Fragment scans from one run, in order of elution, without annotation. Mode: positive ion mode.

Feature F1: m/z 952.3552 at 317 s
mass | norm. int.
373.212 | 37
300.136 | 21
260.122 | 100
243.147 | 21
215.152 | 24
201.134 | 20
187.155 | 49
149.083 | 25
129.109 | 49
104.059 | 22

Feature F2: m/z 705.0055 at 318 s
mass | norm. int.
373.207 | 22
260.119 | 55
215.150 | 25
187.153 | 45
149.081 | 25
136.082 | 56
129.108 | 100
120.086 | 23
110.076 | 24
104.058 | 22

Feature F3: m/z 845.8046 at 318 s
mass | norm. int.
668.938 | 25
373.206 | 45
300.133 | 30
260.118 | 98
215.150 | 29
187.152 | 53
149.081 | 43
136.082 | 27
129.108 | 100
104.057 | 25

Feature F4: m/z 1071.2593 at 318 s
mass | norm. int.
520.286 | 18
401.184 | 25
373.206 | 35
260.119 | 100
215.150 | 31
201.133 | 20
187.153 | 23
149.080 | 20
129.107 | 29
104.058 | 18

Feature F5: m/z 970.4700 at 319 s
mass | norm. int.
686.337 | 55
685.334 | 78
614.297 | 85
543.257 | 67
431.165 | 43
430.166 | 100
301.119 | 69
260.115 | 49
259.102 | 64
172.069 | 85

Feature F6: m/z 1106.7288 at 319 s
mass | norm. int.
608.405 | 19
480.300 | 26
458.210 | 39
329.160 | 47
258.119 | 47
240.109 | 78
136.081 | 31
129.108 | 100
120.086 | 21
110.075 | 25

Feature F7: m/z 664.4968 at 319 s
mass | norm. int.
235.116 | 16
201.130 | 16
186.131 | 17
159.097 | 32
155.087 | 18
136.081 | 34
130.069 | 16
129.107 | 100
120.085 | 86
110.076 | 16

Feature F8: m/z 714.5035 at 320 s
mass | norm. int.
358.165 | 14
260.115 | 17
240.143 | 14
240.107 | 13
233.173 | 15
201.130 | 13
159.097 | 19
136.081 | 33
129.107 | 100
120.085 | 55

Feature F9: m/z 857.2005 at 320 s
mass | norm. int.
790.503 | 25
373.203 | 36
260.115 | 100
243.144 | 27
215.147 | 52
187.151 | 54
186.130 | 34
136.081 | 29
129.106 | 94
104.056 | 35

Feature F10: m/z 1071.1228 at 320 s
mass | norm. int.
373.205 | 36
344.193 | 29
300.131 | 29
260.115 | 100
229.128 | 35
215.147 | 32
187.151 | 29
149.080 | 24
129.106 | 35
104.055 | 32

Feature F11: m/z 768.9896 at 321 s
mass | norm. int.
358.162 | 15
260.113 | 27
240.104 | 17
215.145 | 17
201.128 | 15
159.096 | 21
136.079 | 36
129.106 | 100
120.084 | 53
110.074 | 15

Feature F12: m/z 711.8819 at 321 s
mass | norm. int.
260.113 | 18
240.140 | 15
201.130 | 17
187.148 | 15
159.096 | 32
155.086 | 15
136.080 | 38
129.105 | 100
120.084 | 62
110.074 | 20

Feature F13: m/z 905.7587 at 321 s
mass | norm. int.
329.154 | 33
258.116 | 24
240.105 | 56
186.127 | 17
173.134 | 21
159.095 | 31
136.079 | 30
129.106 | 100
120.084 | 70
110.075 | 40

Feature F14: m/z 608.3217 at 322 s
mass | norm. int.
467.240 | 60
457.180 | 36
362.193 | 35
328.131 | 61
267.114 | 48
213.090 | 40
173.133 | 45
156.080 | 75
129.106 | 66
110.074 | 100

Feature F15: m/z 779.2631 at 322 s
mass | norm. int.
260.113 | 54
201.128 | 29
187.149 | 29
186.128 | 24
159.097 | 22
149.078 | 22
136.079 | 48
129.105 | 100
120.084 | 43
104.055 | 23

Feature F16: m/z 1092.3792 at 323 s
mass | norm. int.
339.207 | 23
313.191 | 23
242.153 | 100
235.109 | 19
225.126 | 31
207.115 | 24
201.089 | 19
136.078 | 22
131.120 | 54
120.083 | 76

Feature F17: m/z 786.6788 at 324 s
mass | norm. int.
201.127 | 25
187.145 | 42
185.093 | 25
183.115 | 30
159.093 | 43
157.099 | 25
136.078 | 88
129.103 | 100
120.083 | 40
110.072 | 58

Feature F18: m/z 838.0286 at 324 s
mass | norm. int.
312.158 | 16
251.104 | 15
226.156 | 13
201.124 | 13
169.134 | 24
159.092 | 46
136.076 | 100
130.066 | 17
129.103 | 44
110.072 | 23

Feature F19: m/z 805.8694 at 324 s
mass | norm. int.
312.158 | 13
251.104 | 13
226.156 | 12
169.134 | 16
159.092 | 39
137.080 | 12
136.076 | 100
130.066 | 21
129.103 | 36
110.071 | 17

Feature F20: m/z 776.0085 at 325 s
mass | norm. int.
312.156 | 16
251.105 | 13
226.156 | 13
197.130 | 12
169.135 | 18
159.092 | 46
136.077 | 100
130.066 | 22
129.103 | 43
110.072 | 26

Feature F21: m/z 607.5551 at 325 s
mass | norm. int.
466.208 | 39
446.264 | 31
280.143 | 37
248.161 | 44
209.104 | 100
192.078 | 35
181.105 | 35
136.077 | 61
120.081 | 49
110.072 | 30

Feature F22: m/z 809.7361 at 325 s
mass | norm. int.
312.157 | 16
251.104 | 15
209.104 | 32
201.124 | 16
169.134 | 18
159.092 | 59
136.076 | 100
130.066 | 18
129.103 | 37
110.072 | 30

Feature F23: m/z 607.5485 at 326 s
mass | norm. int.
466.202 | 39
446.258 | 44
280.138 | 35
248.159 | 37
209.102 | 100
192.075 | 33
181.104 | 42
136.076 | 63
120.080 | 67
110.071 | 38

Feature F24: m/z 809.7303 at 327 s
mass | norm. int.
312.153 | 17
251.101 | 22
209.101 | 24
186.122 | 18
169.132 | 19
159.090 | 39
136.075 | 100
130.063 | 23
129.101 | 47
110.071 | 28

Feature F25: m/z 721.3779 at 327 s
mass | norm. int.
251.102 | 17
242.149 | 22
171.112 | 29
169.132 | 19
159.090 | 42
136.075 | 100
130.064 | 18
129.102 | 37
120.080 | 25
110.071 | 26

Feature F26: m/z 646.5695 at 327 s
mass | norm. int.
622.289 | 37
446.257 | 55
365.189 | 25
337.195 | 28
266.122 | 30
248.158 | 46
209.102 | 24
136.074 | 100
120.080 | 53
110.070 | 52

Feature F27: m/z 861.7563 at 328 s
mass | norm. int.
861.757 | 100
446.257 | 53
436.226 | 33
365.189 | 46
337.194 | 51
248.158 | 41
209.101 | 26
147.111 | 22
120.080 | 36
110.070 | 55

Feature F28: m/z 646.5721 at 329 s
mass | norm. int.
622.291 | 39
446.258 | 50
365.191 | 26
337.196 | 28
266.123 | 33
248.159 | 54
209.102 | 30
136.075 | 100
120.080 | 57
110.071 | 58

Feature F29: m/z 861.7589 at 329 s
mass | norm. int.
861.759 | 100
446.258 | 84
436.226 | 54
365.191 | 58
337.196 | 76
248.159 | 73
209.102 | 35
129.102 | 35
120.079 | 57
110.071 | 83

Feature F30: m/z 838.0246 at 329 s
mass | norm. int.
312.153 | 20
245.073 | 17
226.153 | 19
201.122 | 20
186.123 | 22
169.133 | 18
159.090 | 48
136.075 | 100
130.065 | 26
129.101 | 44

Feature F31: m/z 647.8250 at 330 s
mass | norm. int.
622.289 | 44
446.258 | 49
337.196 | 27
266.123 | 36
248.158 | 53
201.085 | 26
136.075 | 100
129.102 | 28
120.080 | 62
110.070 | 66

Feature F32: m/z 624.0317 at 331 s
mass | norm. int.
622.029 | 100
540.006 | 11
477.988 | 6

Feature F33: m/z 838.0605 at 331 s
mass | norm. int.
581.827 | 16
312.154 | 20
197.129 | 17
173.126 | 21
169.132 | 19
159.091 | 49
136.075 | 100
130.066 | 18
129.102 | 57
110.071 | 16

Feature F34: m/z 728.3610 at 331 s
mass | norm. int.
357.138 | 31
246.108 | 57
244.092 | 56
169.132 | 35
159.091 | 50
136.075 | 61
133.060 | 28
129.101 | 100
120.081 | 31
110.071 | 34

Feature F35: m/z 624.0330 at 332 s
mass | norm. int.
622.030 | 100
558.015 | 4
540.005 | 11
477.989 | 5

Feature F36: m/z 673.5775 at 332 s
mass | norm. int.
411.219 | 31
355.689 | 56
280.140 | 30
230.149 | 39
209.103 | 100
201.084 | 36
136.076 | 54
129.101 | 76
120.081 | 73
110.072 | 40

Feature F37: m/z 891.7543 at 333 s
mass | norm. int.
878.930 | 56
878.427 | 95
877.939 | 69
603.328 | 76
358.134 | 72
243.108 | 54
235.103 | 64
136.075 | 78
129.102 | 100
120.081 | 60

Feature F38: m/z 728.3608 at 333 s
mass | norm. int.
215.137 | 36
197.130 | 37
183.145 | 38
159.090 | 78
155.082 | 36
136.076 | 75
130.066 | 40
129.101 | 90
120.079 | 100
110.072 | 37

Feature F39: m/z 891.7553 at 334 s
mass | norm. int.
878.947 | 58
878.446 | 74
877.933 | 98
603.333 | 80
358.137 | 100
235.108 | 50
201.124 | 50
159.091 | 57
129.103 | 88
120.080 | 68

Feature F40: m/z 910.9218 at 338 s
mass | norm. int.
811.301 | 18
798.386 | 27
685.302 | 47
614.263 | 57
543.228 | 52
430.143 | 100
301.101 | 58
259.092 | 53
172.061 | 19
129.102 | 21

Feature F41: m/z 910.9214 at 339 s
mass | norm. int.
798.389 | 21
685.303 | 39
614.265 | 63
543.230 | 74
430.146 | 100
301.100 | 49
259.093 | 60
157.132 | 22
136.075 | 41
129.102 | 32

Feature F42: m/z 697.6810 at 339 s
mass | norm. int.
446.260 | 57
332.124 | 31
275.102 | 51
265.117 | 100
258.107 | 27
248.159 | 52
247.107 | 56
136.075 | 84
129.101 | 21
120.080 | 33

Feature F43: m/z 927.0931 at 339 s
mass | norm. int.
685.299 | 35
614.264 | 49
543.228 | 55
430.145 | 100
343.206 | 29
301.102 | 69
259.092 | 77
256.164 | 43
172.061 | 49
129.102 | 35

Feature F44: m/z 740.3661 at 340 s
mass | norm. int.
446.259 | 56
265.117 | 23
258.108 | 78
248.159 | 45
247.106 | 22
187.070 | 35
136.074 | 100
129.065 | 49
120.080 | 37
102.054 | 31

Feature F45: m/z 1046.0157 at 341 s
mass | norm. int.
1046.013 | 100
593.328 | 12
548.190 | 11
447.264 | 17
446.257 | 57
428.247 | 14
265.118 | 19
248.161 | 23
147.114 | 13
136.074 | 12

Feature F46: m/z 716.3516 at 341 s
mass | norm. int.
446.256 | 28
399.190 | 23
248.156 | 26
187.146 | 23
187.071 | 40
159.076 | 49
136.074 | 98
129.102 | 100
120.080 | 60
110.070 | 27

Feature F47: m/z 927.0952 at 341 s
mass | norm. int.
543.225 | 100
431.146 | 54
301.102 | 52
259.093 | 82
185.164 | 62
185.131 | 61
172.059 | 72
136.077 | 54
129.101 | 66
120.081 | 94

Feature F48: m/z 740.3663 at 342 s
mass | norm. int.
446.261 | 54
265.117 | 23
258.107 | 76
248.160 | 33
187.071 | 26
136.075 | 100
129.102 | 38
129.066 | 37
120.081 | 55
102.055 | 39

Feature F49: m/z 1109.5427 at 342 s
mass | norm. int.
1109.547 | 100
871.262 | 42
446.258 | 79
429.210 | 41
313.108 | 44
282.147 | 53
248.163 | 46
199.109 | 74
136.077 | 46
120.080 | 71

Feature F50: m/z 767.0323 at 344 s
mass | norm. int.
318.165 | 68
209.102 | 51
201.120 | 39
199.108 | 32
171.111 | 27
159.091 | 35
136.075 | 40
129.102 | 100
120.080 | 57
110.071 | 61

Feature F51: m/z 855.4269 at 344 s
mass | norm. int.
855.429 | 40
211.145 | 35
199.107 | 35
185.131 | 34
173.091 | 41
159.091 | 57
136.076 | 47
129.102 | 100
120.081 | 51
110.072 | 52

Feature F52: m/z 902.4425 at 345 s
mass | norm. int.
541.258 | 35
470.222 | 41
407.192 | 40
341.182 | 92
279.104 | 28
242.113 | 76
185.092 | 31
136.073 | 31
129.102 | 100
120.082 | 26

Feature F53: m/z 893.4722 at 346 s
mass | norm. int.
425.312 | 37
327.246 | 20
326.243 | 85
312.224 | 20
227.175 | 100
213.157 | 21
199.179 | 38
136.074 | 27
129.102 | 25
120.081 | 25

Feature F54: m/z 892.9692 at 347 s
mass | norm. int.
588.371 | 16
425.313 | 26
390.237 | 16
327.243 | 15
326.242 | 52
228.179 | 17
227.174 | 100
199.179 | 32
136.076 | 18
129.101 | 45

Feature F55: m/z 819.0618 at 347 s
mass | norm. int.
318.165 | 100
282.144 | 39
240.133 | 33
199.107 | 55
181.097 | 41
171.113 | 40
136.075 | 63
129.103 | 93
120.080 | 97
110.070 | 49

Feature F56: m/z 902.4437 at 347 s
mass | norm. int.
612.295 | 45
470.228 | 39
407.197 | 55
341.182 | 54
242.110 | 87
175.121 | 42
136.075 | 51
129.102 | 100
120.080 | 45
110.070 | 52

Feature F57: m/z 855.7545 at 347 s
mass | norm. int.
227.102 | 30
217.088 | 30
186.122 | 24
159.091 | 36
136.075 | 49
129.102 | 65
120.081 | 100
110.070 | 37
102.053 | 25
101.071 | 25

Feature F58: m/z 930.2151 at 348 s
mass | norm. int.
255.109 | 44
245.126 | 50
226.152 | 49
217.136 | 74
143.117 | 45
143.082 | 49
136.077 | 57
129.103 | 99
120.080 | 100
110.071 | 46

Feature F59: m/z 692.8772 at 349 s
mass | norm. int.
692.875 | 64
596.263 | 34
467.223 | 61
267.109 | 59
215.084 | 33
213.085 | 37
136.076 | 33
129.102 | 100
120.082 | 67
110.071 | 39

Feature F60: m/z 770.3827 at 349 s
mass | norm. int.
240.131 | 26
226.118 | 37
201.121 | 29
159.091 | 26
136.075 | 45
133.060 | 25
129.101 | 100
120.079 | 45
110.072 | 30
101.072 | 28

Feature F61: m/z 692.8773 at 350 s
mass | norm. int.
692.879 | 40
602.016 | 27
596.262 | 35
540.004 | 26
467.223 | 40
213.086 | 31
136.075 | 48
129.101 | 100
120.080 | 21
110.070 | 35

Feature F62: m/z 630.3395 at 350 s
mass | norm. int.
342.188 | 32
249.094 | 26
209.104 | 28
201.122 | 27
185.164 | 100
173.129 | 26
136.076 | 40
129.102 | 41
120.079 | 58
110.072 | 74

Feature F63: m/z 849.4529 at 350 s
mass | norm. int.
362.206 | 27
326.243 | 59
227.176 | 68
199.180 | 36
199.141 | 40
159.087 | 27
136.075 | 57
129.102 | 100
120.080 | 73
110.071 | 44

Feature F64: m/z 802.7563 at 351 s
mass | norm. int.
245.080 | 53
217.083 | 25
212.101 | 32
199.108 | 45
195.115 | 30
185.093 | 28
183.149 | 34
136.075 | 41
129.102 | 100
120.079 | 77

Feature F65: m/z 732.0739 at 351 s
mass | norm. int.
272.159 | 52
229.096 | 31
226.084 | 30
201.123 | 55
173.129 | 37
155.080 | 40
136.075 | 31
129.101 | 100
120.081 | 50
110.070 | 59

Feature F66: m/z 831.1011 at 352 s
mass | norm. int.
243.132 | 98
242.147 | 68
226.117 | 62
201.127 | 57
171.112 | 63
159.090 | 86
155.084 | 53
136.075 | 73
129.102 | 100
120.080 | 93

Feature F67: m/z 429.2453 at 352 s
mass | norm. int.
429.244 | 100
361.193 | 8
343.204 | 23
250.099 | 7
193.122 | 7
179.102 | 7
176.976 | 14
149.097 | 7
143.065 | 7
97.993 | 8

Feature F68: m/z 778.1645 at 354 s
mass | norm. int.
212.102 | 15
201.123 | 22
186.124 | 17
181.097 | 22
159.090 | 21
155.081 | 17
148.059 | 27
143.119 | 21
129.102 | 78
120.080 | 100

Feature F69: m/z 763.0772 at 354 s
mass | norm. int.
201.124 | 25
195.112 | 27
169.097 | 35
155.082 | 23
141.067 | 21
136.076 | 67
129.102 | 100
120.081 | 56
110.072 | 50
101.072 | 28

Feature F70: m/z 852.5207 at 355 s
mass | norm. int.
214.118 | 21
201.122 | 19
186.125 | 16
181.096 | 16
169.097 | 17
148.060 | 30
136.075 | 21
129.102 | 90
120.081 | 100
110.071 | 15

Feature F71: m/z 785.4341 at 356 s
mass | norm. int.
326.245 | 26
227.175 | 46
199.179 | 29
159.091 | 78
136.075 | 38
130.065 | 28
129.101 | 100
120.081 | 79
110.071 | 23
104.053 | 20

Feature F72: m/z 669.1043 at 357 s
mass | norm. int.
622.030 | 100
253.118 | 44
209.102 | 45
192.077 | 22
166.087 | 69
159.089 | 27
136.076 | 27
129.101 | 44
120.080 | 87
110.071 | 28

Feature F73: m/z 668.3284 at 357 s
mass | norm. int.
622.029 | 100
253.117 | 30
209.103 | 56
201.118 | 39
181.110 | 26
166.085 | 44
159.090 | 29
136.075 | 33
129.102 | 39
120.081 | 55

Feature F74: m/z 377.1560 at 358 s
mass | norm. int.
288.932 | 12
251.096 | 13
246.204 | 13
199.020 | 100
192.090 | 12
191.023 | 15
190.982 | 16
172.811 | 13
144.003 | 15
98.975 | 15

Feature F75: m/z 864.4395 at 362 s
mass | norm. int.
501.244 | 25
243.136 | 24
240.134 | 26
233.094 | 24
159.091 | 100
136.075 | 43
130.067 | 25
129.102 | 99
120.080 | 77
110.071 | 62

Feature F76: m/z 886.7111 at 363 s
mass | norm. int.
471.327 | 35
326.241 | 90
284.130 | 33
227.174 | 78
226.153 | 32
213.088 | 37
199.179 | 92
136.075 | 56
129.103 | 100
120.080 | 68

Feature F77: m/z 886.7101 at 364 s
mass | norm. int.
326.242 | 60
284.129 | 19
227.173 | 100
226.154 | 25
199.179 | 61
171.110 | 20
159.090 | 34
136.074 | 47
129.101 | 48
120.080 | 44

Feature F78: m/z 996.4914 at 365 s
mass | norm. int.
535.284 | 49
436.222 | 36
410.171 | 46
261.143 | 36
212.103 | 32
201.124 | 45
159.090 | 36
148.059 | 52
129.101 | 100
120.080 | 99

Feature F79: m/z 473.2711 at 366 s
mass | norm. int.
473.272 | 100
415.261 | 12
393.150 | 5
387.234 | 8
369.226 | 5
325.216 | 6
278.004 | 6
246.089 | 6
188.922 | 5
145.069 | 5

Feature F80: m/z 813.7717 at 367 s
mass | norm. int.
297.150 | 19
295.139 | 24
267.147 | 20
212.101 | 22
199.106 | 21
171.111 | 19
136.075 | 35
129.102 | 100
120.080 | 76
110.071 | 26

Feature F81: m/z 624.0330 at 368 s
mass | norm. int.
622.029 | 100
540.005 | 14
477.988 | 5

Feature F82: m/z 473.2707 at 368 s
mass | norm. int.
473.271 | 100
415.267 | 16
387.228 | 13
351.192 | 11
329.846 | 8
212.047 | 8
201.995 | 9
184.073 | 8
136.082 | 10
129.958 | 8

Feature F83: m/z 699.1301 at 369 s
mass | norm. int.
280.141 | 100
262.131 | 27
240.131 | 25
201.121 | 26
169.097 | 21
159.091 | 34
129.101 | 55
120.081 | 65
110.071 | 70
102.053 | 22

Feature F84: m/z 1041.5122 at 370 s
mass | norm. int.
783.417 | 35
507.290 | 38
200.102 | 40
187.069 | 32
186.087 | 31
159.090 | 69
138.053 | 49
129.102 | 100
120.079 | 61
115.085 | 34

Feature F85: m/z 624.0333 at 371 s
mass | norm. int.
622.029 | 100
540.005 | 12
477.987 | 5

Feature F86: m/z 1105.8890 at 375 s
mass | norm. int.
588.377 | 32
546.266 | 33
425.313 | 48
326.242 | 100
244.166 | 59
227.175 | 76
199.180 | 55
136.076 | 32
129.101 | 62
110.071 | 34

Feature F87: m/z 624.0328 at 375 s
mass | norm. int.
622.029 | 100
558.016 | 4
540.005 | 12
477.988 | 5

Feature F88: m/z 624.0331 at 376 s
mass | norm. int.
622.030 | 100
540.006 | 11
477.989 | 5

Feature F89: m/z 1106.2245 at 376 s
mass | norm. int.
529.255 | 35
227.173 | 37
226.156 | 30
218.148 | 48
201.124 | 34
136.075 | 49
129.100 | 100
127.087 | 29
120.082 | 64
110.072 | 45

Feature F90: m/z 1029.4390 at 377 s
mass | norm. int.
489.253 | 21
376.169 | 41
341.145 | 22
270.107 | 26
229.099 | 37
217.081 | 20
201.105 | 31
129.102 | 20
120.080 | 100
110.071 | 20

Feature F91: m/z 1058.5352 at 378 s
mass | norm. int.
800.380 | 30
376.173 | 33
356.232 | 36
314.170 | 41
233.167 | 30
136.076 | 46
130.067 | 32
129.103 | 100
120.082 | 88
110.072 | 55

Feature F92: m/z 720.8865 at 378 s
mass | norm. int.
439.212 | 24
240.132 | 25
198.119 | 28
197.128 | 23
159.091 | 23
136.075 | 68
130.105 | 23
129.101 | 100
120.080 | 96
110.072 | 27

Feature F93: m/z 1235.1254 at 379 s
mass | norm. int.
971.998 | 27
588.315 | 34
489.252 | 56
376.168 | 100
341.146 | 41
229.101 | 99
201.105 | 60
153.102 | 28
129.102 | 30
120.080 | 89

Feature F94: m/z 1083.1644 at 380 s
mass | norm. int.
390.203 | 32
357.173 | 25
356.225 | 25
261.159 | 23
233.165 | 27
231.169 | 42
228.170 | 37
129.102 | 100
120.080 | 71
102.055 | 31

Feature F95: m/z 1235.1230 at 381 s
mass | norm. int.
489.253 | 63
376.168 | 98
358.173 | 50
341.146 | 81
230.110 | 43
229.101 | 85
201.104 | 100
129.101 | 81
120.081 | 97
110.071 | 43

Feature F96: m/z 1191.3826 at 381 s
mass | norm. int.
604.295 | 18
356.229 | 18
261.157 | 18
243.133 | 17
231.169 | 18
228.169 | 17
215.102 | 18
159.090 | 19
129.102 | 100
120.080 | 27

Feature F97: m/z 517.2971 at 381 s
mass | norm. int.
517.294 | 100
515.314 | 16
469.200 | 11
460.323 | 11
337.161 | 14
335.218 | 14
261.165 | 12
167.980 | 11
161.980 | 12
158.974 | 17

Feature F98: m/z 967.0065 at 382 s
mass | norm. int.
588.377 | 24
425.313 | 31
327.246 | 22
326.243 | 100
228.174 | 23
227.175 | 100
199.180 | 50
136.076 | 21
129.102 | 55
120.081 | 42

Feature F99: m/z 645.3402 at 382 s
mass | norm. int.
326.244 | 42
227.176 | 100
213.162 | 48
199.179 | 70
199.143 | 56
166.086 | 92
159.091 | 32
136.076 | 50
129.101 | 43
120.081 | 50

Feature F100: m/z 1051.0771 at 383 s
mass | norm. int.
261.162 | 24
261.089 | 18
215.142 | 19
201.122 | 37
187.109 | 18
183.150 | 23
136.074 | 28
130.063 | 18
129.101 | 100
120.081 | 28

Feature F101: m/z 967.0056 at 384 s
mass | norm. int.
588.376 | 17
326.243 | 56
233.164 | 17
228.175 | 22
227.175 | 100
199.180 | 23
187.108 | 17
136.075 | 19
129.101 | 60
120.080 | 37

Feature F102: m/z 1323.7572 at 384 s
mass | norm. int.
787.432 | 30
598.353 | 37
326.134 | 28
261.160 | 39
244.089 | 35
243.130 | 38
233.165 | 67
228.172 | 48
129.101 | 100
120.081 | 54

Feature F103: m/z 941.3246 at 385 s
mass | norm. int.
411.721 | 31
340.196 | 20
240.135 | 20
226.118 | 44
213.087 | 29
159.091 | 63
136.075 | 63
129.103 | 100
120.081 | 45
110.071 | 23

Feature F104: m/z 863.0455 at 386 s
mass | norm. int.
411.721 | 23
226.118 | 40
213.087 | 35
209.090 | 24
159.091 | 87
157.132 | 22
136.075 | 93
129.102 | 100
120.080 | 59
110.071 | 39

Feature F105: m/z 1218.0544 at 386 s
mass | norm. int.
263.142 | 25
226.116 | 100
215.139 | 25
183.147 | 25
159.091 | 58
136.077 | 39
132.080 | 25
129.102 | 74
120.082 | 25
110.071 | 26

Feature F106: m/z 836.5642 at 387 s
mass | norm. int.
286.138 | 13
240.133 | 12
237.135 | 18
213.085 | 12
159.092 | 29
136.075 | 42
130.064 | 11
129.102 | 100
120.080 | 40
110.070 | 19

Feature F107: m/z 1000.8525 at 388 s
mass | norm. int.
371.155 | 23
243.134 | 39
240.135 | 24
226.118 | 24
201.124 | 40
183.150 | 24
173.128 | 24
171.114 | 22
129.102 | 100
120.080 | 60

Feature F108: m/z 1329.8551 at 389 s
mass | norm. int.
912.812 | 35
731.147 | 38
730.895 | 46
684.875 | 42
284.127 | 100
189.126 | 52
136.076 | 80
129.103 | 83
120.082 | 97
110.072 | 41

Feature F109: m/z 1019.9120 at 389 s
mass | norm. int.
840.398 | 31
823.517 | 46
716.949 | 30
716.453 | 35
259.109 | 23
216.100 | 39
187.073 | 23
129.103 | 100
121.084 | 24
120.082 | 79

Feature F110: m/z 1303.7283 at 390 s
mass | norm. int.
397.206 | 24
285.128 | 25
284.125 | 66
226.118 | 24
201.124 | 30
189.123 | 34
136.075 | 50
129.103 | 100
120.082 | 89
110.071 | 41

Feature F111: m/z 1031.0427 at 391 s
mass | norm. int.
824.514 | 29
823.517 | 38
286.140 | 25
277.118 | 31
259.107 | 30
227.101 | 32
216.100 | 32
215.143 | 27
129.102 | 100
120.081 | 98

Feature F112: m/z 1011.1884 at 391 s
mass | norm. int.
840.392 | 28
824.515 | 24
824.013 | 39
823.513 | 41
716.947 | 29
716.447 | 38
259.108 | 30
216.099 | 32
129.103 | 54
120.081 | 100

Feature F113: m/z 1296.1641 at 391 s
mass | norm. int.
1048.111 | 35
1047.609 | 40
823.520 | 28
391.162 | 25
216.099 | 36
185.093 | 42
136.077 | 29
129.102 | 100
120.082 | 56
110.070 | 31

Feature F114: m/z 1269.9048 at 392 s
mass | norm. int.
347.686 | 37
284.123 | 52
237.130 | 52
226.116 | 45
191.117 | 39
185.090 | 39
166.059 | 46
136.074 | 60
129.101 | 100
120.079 | 50

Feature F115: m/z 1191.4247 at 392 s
mass | norm. int.
284.120 | 51
226.114 | 35
219.111 | 23
216.096 | 22
201.121 | 23
191.114 | 21
189.123 | 43
136.074 | 52
129.101 | 62
120.081 | 100

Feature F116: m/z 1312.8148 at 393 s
mass | norm. int.
913.137 | 39
284.119 | 100
191.116 | 49
189.122 | 59
143.117 | 40
136.075 | 59
132.101 | 42
129.101 | 98
120.079 | 80
110.070 | 39

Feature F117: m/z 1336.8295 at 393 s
mass | norm. int.
841.767 | 26
685.358 | 28
284.121 | 39
201.121 | 29
189.121 | 37
143.115 | 33
136.072 | 49
129.101 | 44
120.079 | 100
110.070 | 36

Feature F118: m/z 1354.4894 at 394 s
mass | norm. int.
817.684 | 27
656.344 | 28
284.121 | 45
231.094 | 23
200.101 | 45
191.115 | 27
189.120 | 44
136.073 | 62
129.101 | 51
120.081 | 100

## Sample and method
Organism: Homo sapiens
Acquired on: maXis
Study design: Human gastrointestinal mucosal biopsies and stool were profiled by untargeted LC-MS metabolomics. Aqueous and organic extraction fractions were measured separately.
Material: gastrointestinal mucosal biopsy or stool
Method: aqueous extract, maXis
Dataset: Human dataset
